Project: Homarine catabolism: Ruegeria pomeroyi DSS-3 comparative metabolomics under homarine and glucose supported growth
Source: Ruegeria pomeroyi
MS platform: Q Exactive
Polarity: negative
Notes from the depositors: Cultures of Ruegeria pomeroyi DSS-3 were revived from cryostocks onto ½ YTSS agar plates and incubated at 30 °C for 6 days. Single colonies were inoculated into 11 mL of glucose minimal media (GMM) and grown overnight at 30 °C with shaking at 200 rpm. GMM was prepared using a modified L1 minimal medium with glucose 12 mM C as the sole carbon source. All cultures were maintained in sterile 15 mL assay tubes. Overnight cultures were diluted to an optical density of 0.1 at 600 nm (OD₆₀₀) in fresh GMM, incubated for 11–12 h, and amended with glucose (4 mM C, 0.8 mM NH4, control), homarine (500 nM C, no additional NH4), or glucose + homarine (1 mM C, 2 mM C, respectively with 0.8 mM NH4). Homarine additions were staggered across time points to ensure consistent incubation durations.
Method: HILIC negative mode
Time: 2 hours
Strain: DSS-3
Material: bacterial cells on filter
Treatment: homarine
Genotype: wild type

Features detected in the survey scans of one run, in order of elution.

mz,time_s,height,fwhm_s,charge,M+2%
85.0283,5,2.9e5,152,-,-
99.0076,5,2.3e5,8,-,-
148.0147,5,2.1e5,3,-,-
138.0187,5,1.9e5,8,-,-
115.0390,5,1.7e5,17,-,-
198.0225,5,1.3e5,5,-,-
97.0283,5,9.5e4,4,-,-
157.0862,5,8.5e4,8,-,-
84.9500,8,2.6e5,7,-,-
101.0233,8,2.6e5,11,-,-
115.0026,8,1.9e5,9,-,-
121.0285,8,1.7e5,6,-,-
63.9914,8,9.4e4,7,-,-
339.3267,9,2.1e5,4,-,-
299.2593,9,2.1e5,5,-,-
367.3576,9,1.5e5,4,-,-
89.0232,9,1.3e5,8,-,-
92.0494,9,9.8e4,37,-,-
171.1019,9,7.8e4,5,-,-
158.0074,10,2.6e5,64,-,-
205.1593,10,2.3e5,394,-,-
336.3273,10,1.4e5,70,-,-
185.0101,10,5.4e4,9,-,-
61.0007,10,2.5e5,84,-,-
102.0549,10,1.5e5,31,-,-
146.9651,10,1.2e5,13,-,-
129.0547,10,1.0e5,17,-,-
199.1699,12,1.3e5,127,-,-
63.9995,12,7.2e4,21,-,-
138.9095,15,7.2e4,15,-,-
272.8833,15,6.5e4,24,-,-
192.9109,15,3.1e4,10,-,-
215.0737,15,1.8e5,43,-,-
250.1449,15,6.9e4,19,-,-
157.0112,15,6.1e4,9,-,-
190.0727,15,3.2e4,6,-,-
61.0148,17,4.8e4,11,-,-
108.0192,18,7.6e4,4,-,-
76.9868,18,7.6e4,27,-,-
146.0715,18,5.1e4,27,-,-
